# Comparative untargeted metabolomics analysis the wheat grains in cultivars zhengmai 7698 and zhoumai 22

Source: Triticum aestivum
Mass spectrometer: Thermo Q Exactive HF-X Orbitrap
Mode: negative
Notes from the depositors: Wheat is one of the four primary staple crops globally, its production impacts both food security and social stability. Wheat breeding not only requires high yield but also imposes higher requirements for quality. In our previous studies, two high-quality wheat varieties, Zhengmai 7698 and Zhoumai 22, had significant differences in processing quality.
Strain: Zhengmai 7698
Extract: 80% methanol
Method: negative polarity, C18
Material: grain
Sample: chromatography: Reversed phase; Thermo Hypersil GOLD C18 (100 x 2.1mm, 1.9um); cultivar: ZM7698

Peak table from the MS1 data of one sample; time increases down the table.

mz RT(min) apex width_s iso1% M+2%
321.0954 5.36 1.5e6 6 - -
346.1142 5.36 1.5e6 4 - -
577.2156 5.36 1.4e6 7 - -
507.1519 5.36 1.2e6 8 - -
553.1555 5.36 1.2e6 5 - -
381.1407 5.37 6.2e6 6 - -
177.0189 5.37 5.8e6 5 - -
545.1307 5.37 5.6e6 6 27 -
195.0658 5.37 5.0e6 5 - -
168.0421 5.37 5.0e6 5 - -
225.0767 5.37 3.5e6 7 - -
183.0657 5.37 3.4e6 5 - -
485.1792 5.37 2.9e6 4 - -
148.0759 5.37 2.0e6 4 - -
519.2089 5.37 2.0e6 6 - -
267.0875 5.37 1.8e6 11 - -
259.1301 5.37 1.6e6 6 - -
425.0886 5.37 1.3e6 6 - -
539.1763 5.37 1.2e6 8 - -
261.0883 5.37 1.2e6 5 - -
150.0314 5.37 1.2e6 9 - -
283.0496 5.37 1.0e6 4 - -
466.2351 5.37 1.0e6 2 - -
209.0036 5.38 5.1e6 27 - -
281.0668 5.38 3.1e6 5 - -
342.1207 5.38 3.0e6 5 - -
287.1503 5.38 2.9e6 16 - -
179.0347 5.38 2.7e6 6 - -
186.9819 5.38 2.5e6 18 - -
343.0854 5.38 2.3e6 5 - -
455.1180 5.38 2.0e6 5 - -
216.9930 5.38 2.0e6 17 - -
807.1765 5.38 1.7e6 4 47 -
499.1077 5.38 1.5e6 4 - -
251.0546 5.38 1.4e6 8 - -
457.1361 5.38 1.3e6 6 - -
240.9743 5.38 1.3e6 12 - -
575.1990 5.38 1.2e6 5 - -
502.1573 5.38 1.1e6 4 - -
347.1154 5.38 1.0e6 5 - -
332.1256 5.39 6.2e6 5 19 -
484.1831 5.39 2.2e6 4 - -
581.1880 5.39 2.0e6 7 - -
196.9836 5.39 1.8e6 15 - -
533.1866 5.39 1.7e6 4 - -
139.0391 5.39 1.5e6 9 - -
322.0932 5.39 1.3e6 3 - -
425.1846 5.39 1.2e6 8 - -
581.2249 5.40 4.9e6 4 36 -
603.1706 5.40 3.7e6 6 30 -
459.1511 5.40 3.7e6 5 22 -
633.1806 5.40 2.6e6 4 - -
239.0140 5.40 2.2e6 62 - -
354.1075 5.40 2.2e6 4 - -
547.2404 5.40 2.1e6 6 - -
329.1397 5.40 1.9e6 5 - -
419.1352 5.40 1.9e6 11 - -
257.1032 5.40 1.4e6 13 - -
530.1887 5.40 1.3e6 4 - -
417.1780 5.41 3.4e6 5 - -
345.1173 5.41 3.2e6 4 - -
563.1763 5.41 2.2e6 6 - -
459.1110 5.41 2.2e6 5 - -
359.1142 5.41 2.2e6 6 - -
259.1189 5.41 1.9e6 22 - -
145.0072 5.41 1.8e6 19 - -
531.2455 5.41 1.2e6 8 - -
381.0943 5.41 1.2e6 3 - -
579.1726 5.41 1.1e6 9 - -
485.0900 5.41 1.1e6 3 - -
577.2506 5.41 1.0e6 4 - -
607.1677 5.42 3.6e6 11 - -
539.1413 5.42 2.5e6 5 - -
403.1030 5.42 2.0e6 6 - -
357.1556 5.42 1.5e6 9 - -
521.1677 5.42 1.3e6 8 - -
211.0245 5.43 7.7e6 5 - -
389.1247 5.43 6.7e6 5 21 -
615.2090 5.43 2.3e6 6 - -
185.0814 5.43 1.6e6 9 - -
639.2505 5.43 1.3e6 3 - -
317.1034 5.43 1.0e6 3 - -
194.9881 5.44 7.0e6 15 - -
212.9978 5.44 6.6e6 15 - -
233.0039 5.44 3.6e6 48 - -
227.0924 5.44 2.9e6 7 - -
295.0834 5.44 2.0e6 8 - -
206.0820 5.44 1.9e6 5 - -
297.1345 5.44 1.7e6 6 - -
221.0454 5.44 1.1e6 4 - -
127.0391 5.44 1.1e6 3 - -
142.9916 5.45 5.3e6 35 - -
691.1897 5.45 5.0e6 5 34 -
208.9839 5.45 4.0e6 18 - -
131.0703 5.45 3.1e6 5 - -
265.0306 5.45 2.7e6 5 - -
142.0653 5.45 2.5e6 5 - -
195.0071 5.45 2.5e6 34 - -
115.0390 5.45 2.3e6 5 - -
409.1723 5.45 2.0e6 5 - -
